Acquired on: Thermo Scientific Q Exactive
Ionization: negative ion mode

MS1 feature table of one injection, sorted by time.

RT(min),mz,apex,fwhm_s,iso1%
17.32,522.011,4.3e5,3,-
17.32,331.000,3.3e5,1,-
17.32,374.005,3.2e5,11,-
17.32,462.938,2.7e5,2,-
17.32,870.992,2.7e5,1,-
17.32,86.025,1.4e5,3,-
17.32,82.003,9.1e5,5,-
17.32,726.980,3.0e5,7,-
17.32,805.529,1.6e5,7,-
17.32,659.978,1.4e5,5,-
17.33,347.020,7.7e5,40,-
17.33,674.537,6.4e5,3,-
17.33,308.031,5.3e5,21,-
17.33,682.024,4.2e5,8,-
17.33,171.027,3.0e5,4,-
17.33,942.997,2.4e5,3,-
17.33,548.956,1.7e5,3,-
17.33,993.495,1.7e5,7,-
17.33,710.479,7.3e5,11,-
17.33,951.993,4.9e5,2,-
17.34,209.999,6.1e5,2,-
17.34,879.544,4.4e5,2,-
17.34,565.969,3.3e5,2,-
17.34,546.474,2.7e5,2,-
17.34,763.961,1.4e5,3,-
17.34,685.975,4.5e5,5,-
17.34,624.981,3.3e5,1,-
17.34,255.233,3.2e5,5,-
17.34,665.982,3.1e5,3,-
17.35,389.005,7.3e5,45,-
17.35,741.006,5.3e5,5,-
17.35,511.025,3.5e5,3,-
17.35,681.959,1.7e5,4,-
17.35,796.960,4.1e5,11,-
17.35,833.981,3.7e5,3,-
17.35,97.027,3.2e5,1,-
17.35,723.526,3.1e5,2,-
17.35,554.038,2.9e5,4,-
17.36,850.523,8.8e5,11,-
17.36,862.504,8.0e5,11,-
17.36,996.989,5.8e5,3,-
17.36,897.500,3.8e5,30,-
17.36,521.969,3.4e5,2,-
17.36,823.011,3.3e5,4,-
17.36,662.010,1.7e5,8,-
17.36,340.989,1.6e5,2,-
17.36,860.994,7.7e5,12,-
17.36,616.996,7.5e5,5,-
17.36,920.044,7.0e5,7,-
17.36,390.033,6.4e5,2,-
17.36,885.963,5.8e5,5,-
17.36,973.528,5.7e5,7,-
17.36,985.508,5.5e5,8,188
17.36,659.001,5.1e5,9,-
17.36,956.487,4.8e5,3,-
17.36,805.028,4.6e5,7,-
17.36,915.487,4.5e5,2,69
17.36,710.978,4.3e5,4,-
17.36,887.030,4.3e5,8,-
17.36,225.994,3.8e5,3,-
17.36,845.464,2.8e5,2,-
17.36,365.963,2.6e5,5,-
17.37,838.543,6.9e5,4,-
17.37,387.276,6.7e5,6,-
17.37,833.483,6.7e5,4,-
17.37,717.016,6.2e5,22,-
17.37,592.029,5.1e5,3,-
17.37,563.514,4.7e5,4,-
17.37,781.001,4.5e5,6,-
17.37,621.998,1.6e5,4,-
17.37,387.265,7.3e5,12,-
17.37,715.539,6.6e5,9,-
17.37,858.010,6.4e5,3,66
17.37,612.001,5.0e5,4,-
17.37,554.990,4.6e5,4,-
17.37,468.698,4.0e5,10,-
17.37,920.543,3.8e5,3,-
17.37,900.012,1.6e5,2,-
17.37,488.984,1.4e5,4,-
17.38,944.005,9.3e5,9,65
17.38,955.986,7.4e5,7,-
17.38,82.003,7.3e5,4,-
17.38,687.019,6.3e5,6,-
17.38,792.482,6.3e5,8,-
17.38,879.544,6.2e5,2,-
17.38,83.025,5.1e5,1,-
17.38,493.492,5.1e5,4,-
17.38,651.011,4.7e5,2,-
17.38,537.016,4.0e5,4,-
17.38,838.984,3.2e5,2,-
17.38,968.469,1.6e5,2,-
17.38,932.025,7.9e5,12,66
17.38,803.961,6.0e5,4,-
17.38,973.026,5.7e5,7,-
17.38,673.027,4.4e5,2,-
17.38,718.466,3.1e5,3,-
17.38,570.985,3.1e5,3,-
17.39,838.041,9.3e5,9,-
17.39,721.958,4.6e5,3,-
17.39,851.025,4.2e5,3,-
17.39,911.492,3.5e5,7,-
17.39,283.961,2.9e5,6,-
17.39,675.038,2.9e5,2,-
17.39,628.976,1.6e5,4,-
17.39,344.810,1.6e5,3,-
17.39,125.993,1.5e5,8,-
17.39,691.187,1.5e5,17,-
17.39,636.043,1.3e5,5,-
17.39,715.983,1.3e5,2,-
17.39,643.978,4.7e5,2,-
17.39,155.032,3.7e5,5,-
17.39,923.472,1.7e5,6,-
17.40,554.489,3.6e5,2,-
17.40,295.089,1.5e5,2,-
17.40,129.092,1.3e5,2,-
17.40,728.021,8.9e5,4,-
17.40,563.513,6.3e5,2,-
17.40,769.022,6.0e5,5,-
17.40,810.024,4.9e5,5,-
17.40,992.994,4.7e5,2,-
17.40,468.707,4.0e5,4,-
17.40,963.974,3.3e5,4,-
17.40,997.487,3.3e5,4,-
17.40,961.545,3.2e5,4,-
17.40,551.453,1.4e5,2,-
17.40,459.094,1.2e5,4,-
17.41,386.786,8.4e5,36,-
17.41,891.524,7.6e5,6,-
17.41,756.540,6.7e5,2,-
17.41,874.485,6.5e5,5,-
17.41,735.506,5.6e5,5,-
17.41,870.491,4.8e5,4,-
17.41,636.017,4.3e5,9,-
17.41,653.503,4.0e5,5,-
17.41,904.982,3.9e5,3,-
17.41,513.488,3.7e5,3,-
17.41,636.492,3.0e5,1,-
17.41,591.992,2.5e5,3,-
17.41,633.980,1.2e5,4,-
17.42,822.979,6.5e5,12,-
17.42,682.024,2.8e5,3,-
17.42,641.022,1.7e5,3,-
17.42,550.618,1.6e5,5,-
17.42,116.929,1.3e5,8,-
17.42,304.847,9.1e5,5,-
17.42,554.014,7.1e5,5,-
17.42,747.487,6.0e5,3,-
17.42,967.966,4.1e5,3,-
17.42,933.027,3.4e5,3,-
17.43,869.990,6.2e5,6,-
17.43,723.025,3.6e5,2,-
17.43,899.510,3.0e5,4,-
17.43,756.979,1.7e5,5,-
17.43,447.967,1.3e5,3,-
17.43,632.952,4.1e5,4,-
17.43,940.013,3.2e5,3,99
17.43,764.528,3.0e5,4,-
17.43,742.991,2.6e5,2,-
17.43,964.473,1.6e5,4,-
17.43,198.975,1.6e5,5,-
17.44,82.003,8.0e5,2,-
17.44,910.990,7.3e5,4,-
17.44,717.965,6.9e5,4,52
17.44,665.484,5.8e5,3,-
17.44,561.975,4.5e5,4,-
17.44,800.468,4.2e5,3,-
17.44,654.004,3.8e5,2,-
17.44,451.988,3.7e5,2,-
17.44,701.990,3.2e5,2,-
17.44,721.959,3.2e5,2,45
17.44,759.469,3.1e5,3,-
17.44,676.993,3.0e5,2,-
17.44,128.005,2.3e5,5,-
17.44,763.461,1.5e5,2,-
17.44,897.943,1.4e5,2,-
17.44,100.004,1.3e5,1,-
17.44,676.964,9.2e5,5,-
17.44,776.508,7.6e5,4,-
17.44,554.014,5.6e5,3,-
17.44,713.971,4.2e5,4,-
17.44,292.003,4.1e5,3,-
17.44,977.020,4.1e5,1,-
17.44,788.988,3.6e5,2,-
17.44,729.945,3.1e5,2,-
17.44,546.474,3.0e5,2,-
17.44,669.971,1.5e5,3,-
17.44,612.503,1.5e5,5,-
17.44,695.006,1.4e5,2,-
17.45,541.979,8.7e5,5,-
17.45,840.969,7.3e5,3,-
17.45,635.962,6.2e5,4,30
17.45,755.975,6.1e5,5,-
17.45,852.950,6.0e5,4,52
17.45,602.976,5.5e5,2,-
17.45,706.485,5.5e5,6,-
17.45,899.011,5.3e5,3,-
17.45,576.972,4.7e5,10,-
17.45,877.976,3.6e5,2,-
17.45,643.977,3.0e5,3,-
17.45,766.952,3.0e5,5,-
17.45,882.471,2.6e5,3,-
17.45,981.014,2.5e5,2,-
17.45,922.971,3.6e5,3,-
17.45,677.465,2.8e5,3,-
17.45,614.958,1.3e5,4,-
17.46,919.979,6.0e5,2,-
17.46,837.977,5.6e5,4,-
17.46,942.940,5.0e5,4,-
17.46,934.952,4.0e5,2,30
17.46,795.974,3.8e5,2,-
17.46,626.943,3.2e5,3,-
17.46,677.957,2.7e5,3,-
17.46,562.475,2.6e5,1,-
17.46,893.949,2.5e5,3,-
17.46,681.958,2.4e5,4,-
17.46,377.091,1.3e5,3,-
17.46,595.462,1.3e5,4,-
17.46,702.491,1.3e5,2,-
17.46,487.002,8.4e5,5,-
17.46,82.003,6.0e5,2,-
17.46,553.959,4.6e5,2,-
17.46,542.480,4.3e5,3,-
17.46,725.953,4.1e5,3,-
17.46,807.955,2.7e5,3,-
17.46,520.973,2.6e5,4,-
17.46,647.943,2.6e5,2,-
17.46,652.963,2.4e5,4,-
17.46,684.977,1.8e5,2,-
17.46,424.982,1.4e5,5,-
17.47,778.934,3.0e5,4,-
17.47,525.998,3.0e5,7,-
17.47,845.965,3.0e5,2,-
17.47,142.076,2.8e5,5,-
17.47,570.961,2.6e5,3,-
17.47,365.964,2.5e5,2,-
17.47,854.930,1.3e5,4,-
17.47,685.451,1.2e5,1,-
17.47,83.025,6.8e5,2,-
17.47,674.948,5.6e5,5,-
17.47,594.961,5.1e5,4,-
17.47,756.951,4.3e5,5,-
17.47,224.015,4.2e5,7,-
17.47,860.936,4.2e5,4,-
17.47,838.954,3.3e5,2,-
17.47,542.968,3.0e5,3,-
17.47,876.967,2.5e5,3,-
17.47,569.962,2.4e5,2,-
17.47,659.978,2.3e5,2,-
17.47,534.980,1.9e5,2,-
17.47,591.468,1.4e5,2,-
17.47,737.933,1.2e5,2,-
17.48,688.944,6.9e5,5,16
17.48,770.947,6.7e5,4,35
17.48,361.993,6.6e5,5,-
17.48,650.987,6.2e5,6,-
17.48,606.998,5.2e5,5,-
17.48,631.969,4.7e5,2,-
17.48,512.957,3.8e5,3,-
17.48,684.951,3.5e5,3,-
17.48,794.965,3.2e5,2,-
17.48,583.982,3.1e5,3,-
17.48,900.928,2.4e5,2,-
17.48,666.961,2.1e5,3,-
17.48,598.954,8.2e5,5,11
17.48,712.962,5.5e5,5,-
17.48,362.987,5.1e5,3,-
17.48,101.061,4.4e5,15,-
17.48,614.928,4.2e5,3,-
17.48,639.955,2.9e5,2,-
17.48,786.921,2.4e5,2,-
17.48,636.462,2.1e5,2,-
17.48,262.876,2.0e5,24,-
17.48,388.984,2.0e5,4,-
17.48,728.936,1.7e5,2,-
17.49,606.942,8.0e5,4,-
17.49,486.982,7.1e5,5,-
17.49,458.966,7.1e5,4,-
17.49,696.931,4.0e5,3,-
17.49,584.959,3.8e5,3,-
17.49,540.969,3.6e5,3,-
17.49,463.969,3.4e5,3,-
17.49,420.972,3.3e5,2,-
17.49,643.949,3.2e5,2,-
17.49,602.948,3.0e5,4,-
17.49,468.945,3.0e5,5,-
17.49,502.956,2.4e5,3,-
17.49,331.000,2.1e5,7,-
17.49,810.938,1.9e5,2,-
17.49,610.936,1.8e5,2,-
17.49,763.958,1.2e5,3,-
17.49,329.987,6.4e5,8,-
17.49,548.956,5.5e5,5,-
17.49,630.959,5.0e5,4,-
17.49,444.991,3.2e5,3,-
17.49,622.915,2.7e5,3,-
17.49,958.914,2.4e5,3,-
17.49,322.976,1.8e5,2,-
17.49,520.944,1.7e5,3,-
17.49,712.905,1.2e5,3,-
17.50,524.938,7.8e5,4,-
17.50,462.938,6.0e5,5,-
17.50,254.967,4.8e5,4,-
17.50,115.076,4.4e5,19,-
17.50,704.918,3.2e5,3,-
17.50,412.966,3.1e5,5,-
17.50,330.989,2.6e5,5,-
17.50,592.969,2.3e5,6,-
17.50,564.930,2.1e5,3,-
17.50,471.956,1.9e5,2,-
17.50,556.944,1.8e5,2,-
17.50,646.933,1.8e5,1,-
17.50,323.999,1.7e5,3,-
17.50,197.048,8.1e5,2,-
17.50,380.935,7.5e5,6,-
17.50,158.970,6.4e5,10,-
17.50,516.951,6.0e5,6,-
17.50,294.960,5.6e5,4,-
17.50,100.010,5.2e5,24,-
17.50,494.969,4.6e5,5,-
17.50,180.037,4.3e5,2,-
17.50,592.946,4.2e5,3,-
17.50,544.940,3.7e5,4,-
17.50,120.017,3.6e5,2,-
17.50,510.943,3.6e5,4,-
17.50,404.979,3.0e5,3,-
17.50,346.956,3.0e5,3,-
17.50,561.947,2.7e5,3,-
17.50,199.170,2.6e5,30,-
17.50,143.999,2.5e5,8,-
17.50,171.027,2.4e5,2,-
17.50,338.969,2.3e5,4,-
17.50,236.065,2.1e5,2,-
17.50,638.947,1.9e5,3,-
17.50,422.968,1.7e5,1,-
17.50,140.009,1.5e5,6,-
17.51,434.948,8.6e5,5,-
17.51,166.983,7.9e5,3,-
17.51,466.953,7.5e5,4,-
17.51,442.935,6.6e5,4,-
17.51,386.942,4.1e5,5,-
17.51,87.009,3.2e5,13,-
17.51,265.075,2.5e5,2,-
17.51,400.924,2.2e5,2,-
17.51,510.962,2.1e5,5,-
17.51,608.919,1.7e5,2,-
17.51,221.031,1.4e5,2,-
17.51,314.905,1.3e5,3,-
17.51,240.973,5.1e5,6,-
17.51,532.925,3.4e5,4,-
17.51,358.953,3.1e5,6,-
17.51,227.005,2.9e5,2,-
17.51,482.927,1.8e5,2,-
17.51,690.923,1.6e5,2,-
17.51,484.920,1.6e5,3,-
17.51,654.920,1.4e5,1,-
17.51,540.912,1.4e5,3,-
17.51,248.996,1.3e5,2,-
17.51,526.916,1.2e5,2,-
17.51,451.984,1.2e5,2,-
17.52,368.919,5.7e5,5,-
17.52,276.949,5.3e5,10,-
17.52,428.940,3.4e5,2,-
17.52,345.961,2.6e5,4,-
17.52,159.965,2.2e5,2,-
17.52,100.004,2.1e5,4,-
17.52,287.977,2.1e5,6,-
17.52,340.989,1.8e5,2,-
17.52,436.927,1.8e5,5,-
17.52,155.033,1.7e5,4,-
17.52,566.923,1.5e5,2,-
17.52,548.900,1.4e5,1,-
17.52,638.889,1.4e5,1,-
17.52,396.908,1.4e5,4,-
17.52,470.924,1.3e5,4,-
17.52,365.031,1.2e5,2,-
17.52,420.954,1.2e5,2,-
17.52,298.931,8.9e5,7,-
17.52,450.922,4.2e5,4,-
17.52,171.139,3.4e5,29,-
17.52,402.916,2.4e5,4,-
17.52,196.994,2.3e5,3,-
17.52,295.089,2.0e5,8,-
17.52,136.991,1.5e5,27,-
17.52,329.979,1.4e5,6,-
17.52,200.023,1.4e5,2,-
17.52,96.939,1.4e5,2,-
17.53,162.940,5.3e5,2,-
17.53,114.980,3.9e5,6,-
17.53,330.964,3.6e5,5,-
17.53,261.979,2.5e5,9,-
17.53,245.997,2.0e5,5,-
17.53,137.996,1.9e5,9,-
17.53,281.107,1.7e5,3,-
17.53,318.922,1.6e5,3,-
17.53,101.981,6.3e5,2,-
17.53,286.916,5.8e5,6,-
17.53,346.937,2.6e5,5,-
17.53,263.958,2.2e5,4,-
17.53,179.976,2.2e5,21,-
17.53,154.947,2.0e5,2,-
